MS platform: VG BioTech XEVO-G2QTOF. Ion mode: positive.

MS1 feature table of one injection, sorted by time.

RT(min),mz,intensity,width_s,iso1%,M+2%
11.74,747.511,3.1e2,1,63,-
11.75,633.435,6.1e2,2,-,-
11.75,761.399,5.8e2,2,-,-
11.75,541.386,5.2e2,2,-,-
11.75,307.222,4.6e2,2,-,-
11.75,658.419,3.9e2,1,-,-
11.75,809.533,3.8e2,1,-,-
11.75,817.542,3.5e2,1,-,-
11.75,721.375,3.4e2,1,-,-
11.75,501.357,9.2e2,2,-,-
11.75,793.595,4.7e2,1,63,-
11.75,767.527,4.3e2,1,-,-
11.75,695.335,3.8e2,0,-,-
11.75,781.364,3.2e2,2,-,-
11.75,766.508,6.5e2,1,-,-
11.75,400.199,3.8e2,1,-,-
11.75,307.230,3.4e2,1,-,-
11.75,407.301,5.8e2,1,-,-
11.75,464.425,5.1e2,1,-,-
11.76,501.356,6.7e2,0,-,-
11.76,720.370,5.6e2,1,-,-
11.76,680.347,3.3e2,1,-,-
11.76,726.470,3.7e2,1,-,-
11.76,508.456,3.7e2,2,-,-
11.77,607.288,4.0e2,3,-,-
11.77,741.329,3.4e2,1,-,-
11.77,146.983,3.3e2,2,-,-
11.77,464.437,3.9e2,2,-,-
11.78,407.309,3.8e2,1,-,-
11.78,171.150,3.7e2,3,-,-
11.78,101.071,3.3e2,1,-,-
11.78,259.168,5.8e2,3,-,-
11.78,88.076,3.4e2,1,-,-
11.78,407.288,3.2e2,1,-,-
11.79,786.455,7.2e2,1,40,17
11.80,786.466,4.6e2,1,-,-
11.80,196.065,4.8e2,1,-,-
11.80,407.296,6.1e2,1,-,-
11.82,419.315,3.8e2,1,-,-
11.83,400.203,4.7e2,1,-,-
